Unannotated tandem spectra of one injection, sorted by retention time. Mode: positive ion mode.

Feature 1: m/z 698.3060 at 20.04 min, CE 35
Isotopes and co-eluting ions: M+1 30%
519.2170[1.00] 614.3196[0.81] 675.7512[0.62] 677.0248[0.56] 552.9219[0.52]
518.4670[0.49] 483.7231[0.47] 460.7465[0.44] 519.5897[0.39] 560.3278[0.35]
394.9119[0.35] 482.1052[0.31] 580.4283[0.30] 520.0890[0.28] 425.3105[0.28]
476.9872[0.26] 519.9598[0.25] 439.8446[0.25] 562.5150[0.23] 521.8386[0.23]
521.2123[0.22] 409.0946[0.22]

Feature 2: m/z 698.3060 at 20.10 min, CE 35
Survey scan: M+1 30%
614.3010[1.00] 562.9559[0.93] 519.2132[0.83] 612.6494[0.44] 563.8339[0.43]
483.0731[0.38] 483.7222[0.30] 672.9526[0.21] 614.7385[0.21] 614.0598[0.21]
615.8012[0.20] 450.2271[0.20] 261.2573[0.20] 561.6421[0.20] 645.5494[0.19]
517.4858[0.18] 595.6729[0.18] 561.9111[0.17] 261.2217[0.16] 337.2193[0.16]
614.5553[0.16] 643.1102[0.16]

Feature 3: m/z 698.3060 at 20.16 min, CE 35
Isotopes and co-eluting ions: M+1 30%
614.3054[1.00] 516.9756[0.53] 560.3254[0.48] 481.1379[0.39] 561.2036[0.29]
482.1042[0.28] 563.8347[0.27] 516.2436[0.25] 614.7473[0.22] 481.7766[0.21]
189.9872[0.18] 517.5865[0.17] 502.6613[0.15] 488.2226[0.14] 614.3826[0.14]
543.0914[0.14] 481.8898[0.13] 493.2023[0.13] 675.6188[0.11] 415.2313[0.11]
480.9212[0.11] 517.3308[0.11]

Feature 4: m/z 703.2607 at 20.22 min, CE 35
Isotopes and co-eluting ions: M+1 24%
519.2159[1.00] 675.7534[0.67] 560.3264[0.58] 425.2914[0.55] 561.1992[0.52]
516.9741[0.46] 561.6375[0.40] 519.5859[0.39] 562.0725[0.37] 518.0921[0.37]
560.4417[0.26] 614.2927[0.24] 518.8369[0.22] 673.0040[0.22] 517.6565[0.21]
552.9722[0.21] 538.7114[0.20] 308.7387[0.20] 613.6901[0.20] 614.9119[0.20]
298.2291[0.20] 223.8610[0.19]

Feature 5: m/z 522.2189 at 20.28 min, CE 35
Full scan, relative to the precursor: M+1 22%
429.1085[1.00] 516.9762[0.44] 182.0815[0.30] 483.7258[0.29] 426.0828[0.25]
460.7435[0.23] 520.7155[0.23] 393.1107[0.22] 519.2206[0.21] 520.2228[0.17]
519.9660[0.15] 254.3051[0.14] 517.4711[0.11] 245.0022[0.11] 151.0146[0.10]
520.2686[0.10] 217.2539[0.10] 244.9783[0.10] 131.9938[0.09] 172.8150[0.09]
393.1925[0.09] 325.6565[0.08]

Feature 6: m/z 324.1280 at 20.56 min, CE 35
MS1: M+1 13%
268.1443[1.00] 212.0820[0.04]

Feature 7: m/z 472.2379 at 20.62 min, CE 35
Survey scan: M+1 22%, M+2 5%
264.1446[1.00] 340.1969[0.47] 295.1028[0.39] 368.1037[0.22] 259.0812[0.17]
425.3052[0.10] 465.2079[0.06] 393.9515[0.05] 340.1267[0.05] 208.0491[0.04]
421.9776[0.04] 325.8246[0.04] 422.0276[0.04] 325.9298[0.04] 348.9387[0.04]
421.5121[0.04] 421.8181[0.04] 422.1008[0.04] 375.1954[0.03] 375.2198[0.03]
422.1317[0.03] 421.8640[0.03]

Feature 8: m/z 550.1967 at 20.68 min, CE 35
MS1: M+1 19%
517.7202[1.00] 519.2159[0.82] 516.9770[0.75] 483.7258[0.49] 482.1032[0.44]
450.5099[0.37] 518.8396[0.36] 425.3026[0.34] 460.7434[0.32] 518.0925[0.31]
520.3411[0.25] 238.8403[0.22] 481.7823[0.22] 304.0296[0.20] 298.9460[0.19]
335.6920[0.19] 517.5987[0.18] 460.7931[0.17] 516.7917[0.17] 528.9459[0.16]
193.9900[0.16] 354.8781[0.16]

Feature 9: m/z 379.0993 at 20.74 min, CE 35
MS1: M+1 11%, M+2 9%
247.0492[1.00] 305.1857[0.55] 286.2822[0.26] 215.7983[0.25] 193.0553[0.25]
274.8416[0.25] 247.0869[0.24] 279.0307[0.23] 156.0930[0.22] 145.8176[0.22]
145.8233[0.21] 299.3530[0.21] 215.7566[0.19] 156.1043[0.19] 242.0934[0.19]
247.0697[0.18] 266.0084[0.17] 286.3250[0.17] 193.0228[0.16] 156.0985[0.16]

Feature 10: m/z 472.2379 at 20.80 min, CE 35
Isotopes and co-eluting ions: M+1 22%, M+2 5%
264.1446[1.00] 340.1967[0.51] 295.1026[0.41] 368.1043[0.37] 259.0818[0.19]
460.7557[0.11] 341.1449[0.08] 455.9603[0.05] 263.9405[0.05] 419.8575[0.04]
307.7623[0.04] 140.8338[0.04] 367.8685[0.04] 460.6601[0.04] 248.2745[0.03]
248.2973[0.03] 184.8834[0.03] 155.8704[0.03] 295.0792[0.03] 259.0089[0.03]
367.8112[0.03] 307.7120[0.03]

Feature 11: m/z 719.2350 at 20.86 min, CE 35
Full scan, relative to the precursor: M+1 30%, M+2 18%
677.0255[1.00] 519.2173[0.93] 614.3351[0.83] 562.0780[0.73] 560.3251[0.71]
425.3109[0.65] 518.4755[0.53] 460.7546[0.52] 561.1952[0.51] 614.7397[0.50]
482.4384[0.43] 519.5925[0.41] 516.2441[0.38] 562.5182[0.38] 479.8521[0.35]
293.1816[0.34] 517.5914[0.33] 481.0320[0.29] 518.3013[0.25] 623.8250[0.24]
518.1032[0.23] 480.3795[0.22]

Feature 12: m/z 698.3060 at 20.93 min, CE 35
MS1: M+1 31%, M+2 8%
614.3264[1.00] 614.7424[0.58] 677.0316[0.51] 425.3085[0.43] 518.8430[0.40]
518.4694[0.38] 675.7556[0.33] 519.5938[0.32] 613.6985[0.30] 561.1953[0.29]
232.8120[0.23] 344.3029[0.20] 577.9832[0.17] 518.2569[0.17] 232.1689[0.17]
689.8711[0.15] 689.6011[0.15] 675.0741[0.15] 689.6565[0.14] 527.2518[0.14]
518.5851[0.14] 514.2648[0.14]

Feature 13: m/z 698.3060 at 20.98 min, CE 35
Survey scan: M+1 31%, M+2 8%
516.9765[1.00] 519.2159[0.98] 612.6512[0.93] 561.1993[0.80] 560.3239[0.62]
614.3496[0.58] 614.2842[0.53] 518.0961[0.42] 519.5858[0.42] 614.7498[0.41]
563.8315[0.40] 482.1079[0.40] 561.6332[0.38] 425.2953[0.36] 615.7955[0.34]
449.9463[0.33] 487.6525[0.28] 481.0110[0.26] 516.2332[0.23] 690.6299[0.22]
560.0220[0.22] 289.1005[0.21]

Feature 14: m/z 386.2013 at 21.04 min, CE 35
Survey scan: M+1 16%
295.1022[1.00] 259.0812[0.88] 163.8079[0.23] 358.3434[0.23] 295.1208[0.14]
259.0186[0.14] 150.0833[0.13] 268.9468[0.13] 104.8835[0.11]

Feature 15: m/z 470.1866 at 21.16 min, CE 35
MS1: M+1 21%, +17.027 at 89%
425.3046[1.00] 451.6516[0.65] 260.1264[0.65] 455.3953[0.62] 163.8261[0.56]
387.1028[0.55] 205.2192[0.45] 139.9305[0.45] 119.1373[0.44] 143.8158[0.43]
181.8501[0.42] 455.4632[0.42] 207.2445[0.40] 386.9033[0.40] 119.1325[0.37]
202.9829[0.37] 455.0522[0.35] 145.0149[0.35] 154.0178[0.35] 139.9077[0.35]
134.9437[0.34] 260.2016[0.34]

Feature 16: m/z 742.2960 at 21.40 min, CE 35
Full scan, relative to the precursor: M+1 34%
614.3138[1.00] 516.9756[0.65] 519.2138[0.54] 425.3003[0.44] 614.7495[0.41]
677.0344[0.41] 561.2021[0.35] 519.5891[0.32] 563.8387[0.30] 560.3275[0.30]
615.8000[0.22] 480.4957[0.21] 519.9666[0.19] 518.8386[0.18] 484.3597[0.18]
482.1034[0.17] 655.7910[0.15] 481.8552[0.14] 481.7837[0.14] 613.9241[0.14]
482.7384[0.14] 217.1693[0.14]

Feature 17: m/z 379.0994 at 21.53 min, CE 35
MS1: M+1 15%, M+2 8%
247.0480[1.00] 305.1854[0.87] 232.1229[0.59] 132.1044[0.55] 355.2892[0.43]
214.9709[0.42] 232.1669[0.37] 193.8374[0.35] 342.3422[0.34] 355.2508[0.32]
132.1217[0.32] 232.2028[0.30] 143.9994[0.29] 100.1401[0.29] 276.0454[0.26]
273.8526[0.25]

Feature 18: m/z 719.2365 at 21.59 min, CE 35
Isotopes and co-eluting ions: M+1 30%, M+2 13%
614.3159[1.00] 614.7404[0.51] 561.2016[0.39] 519.2117[0.36] 460.7393[0.36]
518.4667[0.32] 560.3279[0.28] 516.9802[0.27] 562.0752[0.26] 483.7325[0.25]
562.9564[0.24] 562.5154[0.23] 481.7849[0.23] 519.5876[0.23] 438.1072[0.20]
520.7258[0.19] 613.6933[0.17] 518.0740[0.15] 489.4959[0.14] 507.1231[0.14]
282.9071[0.14] 532.9481[0.13]

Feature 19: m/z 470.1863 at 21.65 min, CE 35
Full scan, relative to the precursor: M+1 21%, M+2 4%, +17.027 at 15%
425.0745[1.00] 323.0426[0.73] 379.0322[0.19] 277.0008[0.17] 335.0406[0.10]
407.0632[0.09] 375.6878[0.07] 455.5232[0.06] 347.0418[0.06] 435.5268[0.06]
299.8160[0.05] 453.6864[0.05] 261.2538[0.05] 264.9131[0.05] 261.2752[0.05]
375.3035[0.05] 375.7191[0.05] 261.1919[0.04] 394.9573[0.04] 453.5290[0.04]
264.8887[0.04] 126.0903[0.04]

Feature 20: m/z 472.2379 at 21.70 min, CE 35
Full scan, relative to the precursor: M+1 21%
368.1043[1.00] 264.1447[0.19] 425.0748[0.12] 340.1962[0.11] 323.0414[0.11]
395.0645[0.08] 295.1020[0.07] 394.9099[0.06] 259.0834[0.05] 460.7495[0.05]
426.0782[0.04] 425.3013[0.04] 302.0846[0.04] 153.1555[0.03] 311.2051[0.03]
179.8262[0.03] 264.0551[0.03] 323.2313[0.03] 133.1548[0.03] 374.1822[0.03]
135.1288[0.03] 368.0362[0.03]

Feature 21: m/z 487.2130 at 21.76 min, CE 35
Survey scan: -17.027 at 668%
425.2965[1.00] 147.0768[0.87] 483.0761[0.73] 292.6996[0.56] 286.0496[0.52]
454.2515[0.38] 438.3416[0.38] 460.2777[0.37] 343.1814[0.36] 480.2887[0.33]
156.0417[0.32] 454.3865[0.31] 437.0722[0.30] 458.7725[0.30] 366.8030[0.29]
437.1589[0.29] 228.9079[0.29] 454.4585[0.27] 456.0607[0.27] 454.0598[0.27]
436.9125[0.26] 276.0857[0.26]

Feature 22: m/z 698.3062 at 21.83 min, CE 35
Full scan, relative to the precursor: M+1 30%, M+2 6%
614.3281[1.00] 519.2133[0.65] 561.1998[0.54] 612.6483[0.48] 560.3278[0.45]
562.0745[0.39] 677.0219[0.23] 483.0730[0.17] 517.3557[0.15] 518.0912[0.15]
553.4575[0.15] 613.6964[0.13] 560.6024[0.13] 519.4709[0.13] 253.2649[0.13]
543.6582[0.11] 613.4293[0.11] 420.7365[0.10] 425.5185[0.10] 642.6625[0.10]
482.8803[0.09] 256.8631[0.09]

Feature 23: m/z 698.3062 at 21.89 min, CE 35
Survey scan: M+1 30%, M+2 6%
614.3046[1.00] 519.2129[0.75] 614.7392[0.67] 562.0755[0.62] 449.9443[0.57]
518.4657[0.57] 675.7475[0.53] 615.7840[0.51] 560.3208[0.50] 483.7248[0.43]
394.8943[0.42] 425.2675[0.39] 610.5690[0.39] 559.4501[0.39] 519.5929[0.34]
449.3797[0.34] 425.3112[0.32] 297.3038[0.31] 517.4559[0.28] 267.9579[0.23]
519.3395[0.22] 520.0902[0.22]

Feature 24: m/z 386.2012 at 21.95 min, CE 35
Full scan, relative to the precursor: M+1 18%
295.1020[1.00] 259.0816[0.65] 278.0793[0.17] 200.0050[0.16] 104.0149[0.15]
375.3437[0.12] 366.7375[0.10] 363.3238[0.10] 161.2111[0.10] 163.8130[0.09]
259.0178[0.09] 161.1740[0.09] 221.1429[0.09] 366.8239[0.09] 295.0238[0.09]
337.7682[0.09] 167.1694[0.08] 116.1390[0.08] 176.2297[0.08] 337.6941[0.08]
159.1302[0.08] 170.0218[0.08]

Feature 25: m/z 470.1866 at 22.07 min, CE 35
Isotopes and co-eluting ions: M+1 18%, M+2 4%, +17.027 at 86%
460.7343[1.00] 425.2919[0.98] 288.8117[0.70] 156.9496[0.59] 140.9665[0.55]
392.6884[0.52] 450.2221[0.50] 394.9225[0.48] 450.7832[0.47] 351.7328[0.45]
140.9740[0.42] 435.3643[0.40] 412.3208[0.37] 262.9146[0.34] 262.8995[0.34]
435.4508[0.34] 262.9483[0.34] 336.2289[0.33] 394.8397[0.33] 382.7419[0.32]
382.8065[0.31] 212.0410[0.31]

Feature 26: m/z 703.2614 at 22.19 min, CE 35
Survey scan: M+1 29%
614.3060[1.00] 614.7442[0.77] 519.2148[0.76] 562.0731[0.75] 560.3200[0.53]
425.2918[0.42] 677.0264[0.40] 497.5721[0.28] 520.2102[0.24] 479.8504[0.23]
481.4095[0.23] 519.0900[0.21] 502.5257[0.21] 519.3391[0.19] 518.8353[0.19]
614.8670[0.18] 479.9139[0.17] 480.1674[0.17] 614.4902[0.17] 474.0972[0.17]
341.3623[0.16] 480.4934[0.16]

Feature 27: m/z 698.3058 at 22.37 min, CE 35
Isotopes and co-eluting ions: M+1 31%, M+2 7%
614.3373[1.00] 516.9756[0.56] 562.0769[0.51] 560.3247[0.48] 394.9357[0.48]
519.2144[0.46] 530.1874[0.37] 425.3133[0.35] 518.4617[0.33] 613.6988[0.33]
518.0942[0.31] 615.7950[0.25] 562.9566[0.23] 519.5938[0.19] 520.0823[0.17]
450.5120[0.16] 517.5810[0.16] 517.8545[0.15] 360.8742[0.13] 445.7594[0.12]
193.2187[0.12] 425.1681[0.11]

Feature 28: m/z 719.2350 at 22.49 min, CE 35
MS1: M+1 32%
614.3114[1.00] 677.0259[0.51] 561.1973[0.47] 481.1363[0.46] 516.9789[0.43]
518.4686[0.40] 560.3244[0.38] 610.5696[0.37] 483.7228[0.34] 552.8586[0.34]
615.8005[0.31] 520.3380[0.30] 560.7601[0.25] 623.2417[0.23] 516.7271[0.23]
518.0923[0.20] 622.8714[0.16] 560.9756[0.15] 511.0636[0.15] 549.8552[0.15]
560.9408[0.14] 425.3244[0.14]

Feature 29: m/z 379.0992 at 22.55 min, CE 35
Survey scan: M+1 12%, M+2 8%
247.0493[1.00] 305.1842[0.60] 134.0964[0.40] 134.1079[0.28] 158.1359[0.27]
194.1687[0.26] 201.8812[0.24] 165.1326[0.24] 109.8611[0.22] 178.0176[0.22]
162.8383[0.20] 137.9431[0.19] 137.9267[0.19] 261.8703[0.19] 137.9367[0.19]
113.8632[0.18] 165.1624[0.18] 194.1483[0.18] 201.8500[0.18] 158.0981[0.17]

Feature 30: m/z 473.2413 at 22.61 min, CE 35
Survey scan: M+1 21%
264.1445[1.00] 340.1971[0.48] 295.1025[0.46] 259.0816[0.25] 265.1481[0.05]
174.1124[0.05] 296.1067[0.05] 341.1999[0.04] 341.1465[0.04] 374.7758[0.02]
134.0956[0.02] 295.0111[0.02]

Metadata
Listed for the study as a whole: Petroselinum crispum, blank sample
Mass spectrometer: LTQ-FT (Thermo Fisher Scientific)
Sample: cultivar: Paramount; organism: Petroselinum crispum; tissue: root
Dataset: LC-MS analysis of parsley
